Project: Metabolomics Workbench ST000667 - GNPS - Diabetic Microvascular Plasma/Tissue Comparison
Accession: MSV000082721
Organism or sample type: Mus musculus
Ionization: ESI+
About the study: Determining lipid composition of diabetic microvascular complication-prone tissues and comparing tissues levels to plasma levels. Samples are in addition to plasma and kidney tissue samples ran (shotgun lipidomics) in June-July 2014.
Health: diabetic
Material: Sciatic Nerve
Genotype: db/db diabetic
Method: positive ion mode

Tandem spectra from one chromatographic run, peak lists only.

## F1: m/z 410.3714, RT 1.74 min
strong (>30%): 149.0241
medium (5-30%): 59.0631 115.0771 167.0321 261.1412 261.1515 279.1590 374.2996 393.2303 393.2631 410.3748
weak (<5%): 57.0744

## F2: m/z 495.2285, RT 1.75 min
strong (>30%): 495.2307
medium (5-30%): 119.0872 317.1293 374.9449 375.1830 392.9493
weak (<5%): 59.0684 195.0360 281.1119 374.9682 375.0515 395.1710

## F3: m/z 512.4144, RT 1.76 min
strong (>30%): 184.0733 185.0751 186.0782 495.3869 512.4122
medium (5-30%): 89.0604 133.0849 177.1077 221.1465 327.1986 391.9819 452.3059 454.3030 494.3494
weak (<5%): 125.0012

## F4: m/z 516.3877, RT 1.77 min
strong (>30%): 499.3578 516.3835
medium (5-30%): 133.0843 165.0898 209.1153 305.2577 327.2894 333.2936 359.2033 457.2892 499.3775
weak (<5%): 121.0678 177.1102 195.0400 305.2434 349.2824 359.2139 499.1889

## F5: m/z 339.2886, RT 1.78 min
strong (>30%): 98.9761 158.9961 219.0166 339.2890
medium (5-30%): 69.0716 95.0908 114.9592 121.0989 124.1107 159.0338 177.0095 177.0493 219.0543 237.0417 237.1623 256.9644 279.0393 279.0793

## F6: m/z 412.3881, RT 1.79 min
strong (>30%): 59.0634 412.3893
medium (5-30%): 217.0134 218.0186 250.9900 310.9759 311.0174
weak (<5%): 354.3505

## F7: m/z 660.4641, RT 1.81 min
strong (>30%): 227.1322 397.2187 415.2299 455.3267 539.1923 573.1831 600.2484 625.4336 643.2561 660.4604
medium (5-30%): 455.3484 466.1900 495.1348 540.2329 598.1953 598.2377 616.2471 643.4368

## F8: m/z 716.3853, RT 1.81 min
strong (>30%): 522.3540
medium (5-30%): 184.0740 716.3817
weak (<5%): 504.3452

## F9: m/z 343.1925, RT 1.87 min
strong (>30%): 343.1967
medium (5-30%): 157.0214 163.0763 238.9973 240.9127 282.9558 283.0353 284.2725
weak (<5%): 163.0874 180.9758 283.0045

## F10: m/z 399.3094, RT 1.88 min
strong (>30%): 399.3064
medium (5-30%): 199.0731 299.1611 338.9687 356.9790
weak (<5%): 57.0758 59.0638 101.0981 214.9518 256.9676 296.3098 358.1622 381.3076

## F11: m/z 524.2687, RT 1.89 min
strong (>30%): 339.2885 463.2203 524.2707
medium (5-30%): 167.9803 184.0737 185.0703
weak (<5%): 166.0630

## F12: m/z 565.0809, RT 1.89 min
strong (>30%): 371.0534
medium (5-30%): 195.0351 268.9581 310.9998 329.0062
weak (<5%): 116.9684

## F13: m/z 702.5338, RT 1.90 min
strong (>30%): 702.5349
medium (5-30%): 195.0336 367.2867 419.2568 503.3029 503.3238 508.2911 508.3089 575.1968 642.2342 642.3057 682.2388 685.3033
weak (<5%): 89.0630 155.0092 221.1333 445.1264 575.2143

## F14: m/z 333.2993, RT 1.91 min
strong (>30%): 57.0787 89.0633 99.1197 149.0620 151.1009 195.0343 284.2549 284.2728
medium (5-30%): 71.0913 116.9693 127.1481 133.0849 248.2527 266.2525

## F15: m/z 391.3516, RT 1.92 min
strong (>30%): 59.0631 149.0233
medium (5-30%): 59.0784 116.9689 177.0936 195.0340 196.0402 197.0408 279.1544
weak (<5%): 167.0322

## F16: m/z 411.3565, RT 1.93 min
strong (>30%): 217.0191 411.3613
medium (5-30%): 59.0630 149.0233 351.0493 353.3413
weak (<5%): 353.3575

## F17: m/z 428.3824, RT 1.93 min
strong (>30%): 59.0625 428.3770
medium (5-30%): 309.2812 411.3130
weak (<5%): 95.0909 140.9735 379.2959

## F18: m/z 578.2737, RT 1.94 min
strong (>30%): 457.2017 475.2108 518.2543
medium (5-30%): 578.2673 578.2784
weak (<5%): 428.3255

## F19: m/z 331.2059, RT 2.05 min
strong (>30%): 91.0560 92.0585 149.0241 150.0270 206.0908 273.0116 314.1485 316.1757 331.2065
medium (5-30%): 59.0632 119.0880 205.0863 237.1269 238.1279 264.2411 271.9443 296.2658 314.2870

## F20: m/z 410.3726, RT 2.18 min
strong (>30%): 59.0633 410.3746
medium (5-30%): 149.0234
weak (<5%): 279.1542 393.2227 393.3823

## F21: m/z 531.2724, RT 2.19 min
strong (>30%): 119.0863 531.2676
medium (5-30%): 133.0655 337.2805
weak (<5%): 217.0157 307.1209 390.9752 397.1926

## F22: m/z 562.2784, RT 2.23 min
strong (>30%): 441.2069 502.2601
medium (5-30%): 459.2159 503.2504 562.2764

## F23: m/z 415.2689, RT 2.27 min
strong (>30%): 295.1952 313.2055
medium (5-30%): 355.2165 373.2274

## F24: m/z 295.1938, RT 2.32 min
strong (>30%): 295.1942
medium (5-30%): 116.9684 195.0359 237.0829
weak (<5%): 56.9672 134.9786 222.1193

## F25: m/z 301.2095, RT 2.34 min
strong (>30%): 301.2114
medium (5-30%): 180.9777
weak (<5%): 55.0579 59.0619 62.0617 132.9344 177.1226 188.9981 198.9943 239.0043 240.9937 241.0295 241.0423 284.2712 284.2963

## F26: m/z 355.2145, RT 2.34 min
strong (>30%): 295.1932 313.2050
medium (5-30%): 355.2142

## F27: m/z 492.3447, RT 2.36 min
strong (>30%): 363.1720 475.2969 492.3430
medium (5-30%): 251.0485 307.1084 419.2343 433.2682
weak (<5%): 163.0180 369.0055

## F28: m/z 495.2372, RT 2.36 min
strong (>30%): 217.0177 239.0026 301.0788 435.2328
medium (5-30%): 195.0350 216.9439 259.0658 374.9447 377.1807 392.9379 392.9630 393.1561 436.3612

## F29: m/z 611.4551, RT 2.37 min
strong (>30%): 295.1932 313.2050 551.1865 551.4247 611.4513
medium (5-30%): 195.0385 331.2246 448.2738 449.1153 489.1757 491.2177 524.3754 551.1429 551.1617 551.2231 551.4392 569.4513 576.4120

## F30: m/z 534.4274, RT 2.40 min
strong (>30%): 534.4247
medium (5-30%): 59.0634 474.1640 517.2260
weak (<5%): 195.0345 301.2089 414.1728 427.0794 430.1425 474.1893 517.2595

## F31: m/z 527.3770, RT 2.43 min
strong (>30%): 527.3812
medium (5-30%): 184.0753 185.0728 186.0805 187.0804 328.2115 524.3671
weak (<5%): 104.1113 125.0017 133.0809 185.0889 195.0380 258.1131 342.3177 344.3129 466.9679 509.3594 509.3945

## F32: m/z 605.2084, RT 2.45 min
strong (>30%): 217.0183 411.0459 605.2116
medium (5-30%): 59.0624

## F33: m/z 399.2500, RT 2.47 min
strong (>30%): 299.1608 338.9666 399.2450
medium (5-30%): 101.1006 187.0058 199.0717 201.0457 214.9532 256.9594 341.1743 356.9732 356.9852
weak (<5%): 143.0098 174.9404 321.2060

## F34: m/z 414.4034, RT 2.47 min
strong (>30%): 376.3188
medium (5-30%): 59.0628 232.9844 293.0056 294.0119 378.3224
weak (<5%): 233.9916 313.2091 354.2344

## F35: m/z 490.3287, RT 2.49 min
strong (>30%): 490.3315
medium (5-30%): 237.0759 318.3100 336.3195 361.2041 416.2894 455.1647 455.3265 473.1665
weak (<5%): 93.0684 111.0432 116.9690 121.0985 195.0337 196.0374 296.2448 430.2113 470.2423

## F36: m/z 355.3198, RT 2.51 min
strong (>30%): 338.3423
medium (5-30%): 69.0725 72.0838 95.0887 97.1079 109.1010 232.9911 310.3157 320.2974 337.3070 338.3038
weak (<5%): 125.1372 166.0775

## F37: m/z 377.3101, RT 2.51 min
strong (>30%): 256.9640 377.3135
medium (5-30%): 123.1181 274.9721 336.1836 354.1982
weak (<5%): 98.9731 98.9814 196.9223 214.9537 317.0059 340.7708

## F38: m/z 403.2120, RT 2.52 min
strong (>30%): 403.2096
medium (5-30%): 361.1972
weak (<5%): 157.9593 282.9713 321.2099 342.9480 342.9833 345.1732

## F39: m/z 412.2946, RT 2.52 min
strong (>30%): 217.0170 218.0211 376.3177 412.2957
medium (5-30%): 59.0629 232.9850 293.0085 352.0435 395.2831

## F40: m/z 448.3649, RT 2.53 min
strong (>30%): 59.0632 448.3644
medium (5-30%): 116.9688 117.9687 195.0353 196.0395 253.0906 254.0912 406.2593
weak (<5%): 218.0179 372.0538 375.3140 390.0576 390.0771

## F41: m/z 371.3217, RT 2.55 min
strong (>30%): 59.0631 116.9662 195.0372 354.3368 371.3204
medium (5-30%): 123.1168 129.0543 134.9848 268.2674 268.9538 293.0028 295.0094 310.9913 311.0118 311.2563 329.0056
weak (<5%): 59.0846

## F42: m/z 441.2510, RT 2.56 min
strong (>30%): 321.2091
medium (5-30%): 339.2216 381.2286

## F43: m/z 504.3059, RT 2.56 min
strong (>30%): 461.2643 504.3022
medium (5-30%): 195.0033 341.3001 341.3131 443.2676
weak (<5%): 461.2967

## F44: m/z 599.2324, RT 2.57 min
strong (>30%): 557.1823
medium (5-30%): 226.9886 361.0518 479.1374 479.1964 599.2285
weak (<5%): 119.0872 459.2174 538.9705

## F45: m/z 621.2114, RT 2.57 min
strong (>30%): 621.2086
medium (5-30%): 579.1520 579.1710
weak (<5%): 217.0227 324.8940 501.1974 561.2000 561.2277 603.0127

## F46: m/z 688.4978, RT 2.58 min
strong (>30%): 397.2232 415.2298 483.3653 653.4631 688.4986
medium (5-30%): 171.1010 227.1263 671.4651 671.4854
weak (<5%): 245.1391

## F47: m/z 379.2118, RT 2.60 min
strong (>30%): 123.1188 214.9528 217.0132 256.9669 258.9487
medium (5-30%): 124.1288 149.0258 172.9447 196.9337 198.9500 212.9473 232.9630 272.9631 275.0142 292.9166 319.0242 339.2232 342.2794

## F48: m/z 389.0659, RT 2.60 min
strong (>30%): 116.9674 195.0356
medium (5-30%): 371.0542 389.0674
weak (<5%): 134.9780

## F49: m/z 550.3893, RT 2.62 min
strong (>30%): 184.0744 550.3843
medium (5-30%): 104.1087 195.0330 429.9185 532.3856 533.2750
weak (<5%): 256.9620

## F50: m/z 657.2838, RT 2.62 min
strong (>30%): 581.2469 583.2455 584.2535 637.3112 639.3069 640.3160
medium (5-30%): 337.0232 469.1191 525.1854 638.3060 657.2925
weak (<5%): 526.1884 527.1913 528.1948 582.2422

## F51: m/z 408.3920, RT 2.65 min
strong (>30%): 195.1244 251.0498 320.2950 391.3461 408.3929
medium (5-30%): 89.0600 133.0861 149.0221 334.3285 391.2857
weak (<5%): 84.0822 167.0329 337.3169

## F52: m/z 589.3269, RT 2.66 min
strong (>30%): 59.0631 589.3301
medium (5-30%): 59.0747 201.0444 219.0527 395.0616 402.9310 438.9199 484.8966
weak (<5%): 201.0318 587.4568

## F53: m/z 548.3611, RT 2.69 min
strong (>30%): 195.0359 531.2700
medium (5-30%): 116.9656 119.0867 133.0655 263.1235 307.1197 397.2083 487.9502

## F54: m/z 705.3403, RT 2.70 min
strong (>30%): 705.3411
medium (5-30%): 69.0465 601.2039 644.3240
weak (<5%): 452.9612 580.9298 585.1640 642.9366 645.3131 659.3022

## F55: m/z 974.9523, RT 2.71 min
strong (>30%): 637.3066 654.3267 659.2825 974.9636
medium (5-30%): 581.2347 581.2548 638.2987 638.3137 648.8566 660.2780 884.5070
weak (<5%): 337.2728 376.3208 584.2460

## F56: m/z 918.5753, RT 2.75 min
strong (>30%): 637.3025 918.5721
medium (5-30%): 581.2451 883.3619 901.3546

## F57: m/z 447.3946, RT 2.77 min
strong (>30%): 195.0356 447.3924
medium (5-30%): 116.9694 123.1173 253.0894 371.0530 374.3026 389.0667
weak (<5%): 59.0629 280.9630 298.9756 308.2575 346.3215

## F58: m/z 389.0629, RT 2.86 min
strong (>30%): 116.9682 195.0366
medium (5-30%): 371.0552 389.0632
weak (<5%): 134.9786

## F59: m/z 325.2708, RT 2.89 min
strong (>30%): 208.1748 208.1860 220.9723 265.2078 308.2622
medium (5-30%): 95.0866

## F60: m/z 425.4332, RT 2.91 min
strong (>30%): 425.4328
medium (5-30%): 133.0849 239.1455 339.3352 382.3849 408.3414 408.3998
weak (<5%): 59.0616 59.0713 70.0667 123.1208 124.1190 218.9712 240.1444 240.1586 301.6927 337.3220 408.3171
